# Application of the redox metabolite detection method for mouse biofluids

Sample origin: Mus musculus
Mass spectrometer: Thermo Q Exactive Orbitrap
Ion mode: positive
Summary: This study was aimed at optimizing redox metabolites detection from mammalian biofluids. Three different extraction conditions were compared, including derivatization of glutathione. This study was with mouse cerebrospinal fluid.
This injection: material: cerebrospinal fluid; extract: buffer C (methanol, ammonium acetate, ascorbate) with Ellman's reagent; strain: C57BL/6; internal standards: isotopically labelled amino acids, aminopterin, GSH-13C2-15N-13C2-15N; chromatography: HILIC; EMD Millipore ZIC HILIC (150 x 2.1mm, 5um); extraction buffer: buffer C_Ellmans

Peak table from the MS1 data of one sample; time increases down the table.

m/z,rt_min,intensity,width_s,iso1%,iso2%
466.855,19.78,3.5e4,29,-,-
674.836,19.78,2.6e4,17,-,-
404.886,19.78,2.4e4,24,-,-
332.005,19.78,2.4e4,47,-,-
112.039,19.78,2.3e4,12,-,-
923.683,19.78,2.1e4,14,-,-
121.039,19.78,1.9e4,12,-,-
623.828,19.80,8.4e4,47,-,-
859.709,19.80,4.8e4,17,-,-
784.742,19.80,4.1e4,38,-,-
719.302,19.80,2.6e4,29,-,-
180.159,19.80,2.0e4,9,-,-
625.785,19.83,1.0e5,35,-,-
159.065,19.83,2.6e4,11,-,-
711.755,19.85,8.8e4,48,-,-
296.051,19.85,2.3e4,12,-,-
921.709,19.85,2.2e4,42,-,-
824.766,19.88,6.9e4,50,-,-
908.746,19.88,4.3e4,50,-,-
912.691,19.88,3.0e4,27,-,-
606.293,19.88,2.9e4,18,-,-
576.409,19.88,2.5e4,11,-,-
890.707,19.90,4.1e4,44,-,-
186.185,19.90,3.2e4,33,-,-
139.050,19.95,3.4e4,18,-,-
203.143,19.95,2.1e4,62,-,-
919.736,19.95,2.1e4,12,-,-
584.798,19.98,7.5e4,9,-,-
604.794,19.98,2.8e4,23,-,-
234.148,19.98,1.9e4,14,-,-
524.835,20.03,3.0e4,23,-,-
763.748,20.03,2.6e4,11,-,-
478.838,20.03,2.1e4,15,-,-
590.806,20.05,3.8e4,62,-,-
637.778,20.05,3.6e4,14,-,-
690.762,20.05,3.2e4,11,-,-
774.744,20.05,3.1e4,15,-,-
240.096,20.05,2.0e4,51,-,-
655.766,20.05,2.0e4,9,-,-
656.777,20.05,1.9e4,12,-,-
418.871,20.08,4.3e4,68,-,-
444.851,20.08,3.5e4,30,-,-
476.198,20.08,2.1e4,42,-,-
126.091,20.08,1.8e4,26,-,-
151.075,20.08,1.8e4,15,-,-
187.144,20.08,1.7e4,32,-,-
652.757,20.10,3.8e4,29,-,-
464.843,20.10,3.0e4,23,-,-
676.769,20.10,2.7e4,15,-,-
692.747,20.10,2.2e4,18,-,-
602.784,20.10,2.2e4,9,-,-
143.081,20.10,2.1e4,24,-,-
549.802,20.13,3.5e4,12,-,-
674.746,20.13,3.4e4,14,-,-
570.808,20.13,3.2e4,17,-,-
228.006,20.13,1.9e4,12,-,-
137.071,20.13,1.7e4,15,-,-
820.726,20.13,1.7e4,9,-,-
608.776,20.15,3.9e4,11,-,-
139.018,20.15,3.1e4,32,-,-
332.900,20.15,2.2e4,21,-,-
630.781,20.15,2.1e4,11,-,-
714.764,20.15,2.1e4,9,-,-
502.812,20.18,5.7e4,17,-,-
358.880,20.18,4.0e4,30,-,-
398.872,20.18,3.4e4,23,-,-
586.784,20.18,3.3e4,23,-,-
418.856,20.18,2.4e4,18,-,-
306.902,20.18,2.3e4,14,-,-
226.097,20.18,2.0e4,24,-,-
157.086,20.18,1.9e4,14,-,-
524.819,20.18,1.8e4,11,-,-
462.820,20.20,8.1e4,15,-,-
568.783,20.20,7.3e4,15,-,-
414.849,20.20,6.4e4,18,-,-
440.837,20.20,3.8e4,12,-,-
330.876,20.20,3.2e4,15,-,-
436.840,20.20,3.1e4,12,-,-
454.841,20.20,3.1e4,18,-,-
546.792,20.23,4.4e4,20,-,-
334.873,20.23,4.1e4,23,-,-
224.912,20.23,3.7e4,21,-,-
169.170,20.23,2.3e4,39,-,-
302.902,20.23,2.0e4,9,-,-
251.070,20.23,2.0e4,12,-,-
268.902,20.26,2.7e4,29,-,-
183.138,20.26,2.0e4,47,-,-
550.216,20.26,2.0e4,14,-,-
139.018,20.28,3.9e4,11,-,-
118.068,20.28,1.9e4,17,-,-
240.930,20.28,1.8e4,20,-,-
146.925,20.31,8.5e4,41,-,-
430.823,20.31,2.3e4,45,-,-
322.878,20.31,2.2e4,24,-,-
562.767,20.31,1.9e4,18,-,-
372.829,20.33,6.0e4,27,-,-
412.821,20.33,4.5e4,29,-,-
390.830,20.33,3.4e4,21,-,-
668.730,20.33,2.0e4,14,-,-
518.786,20.33,2.0e4,9,-,-
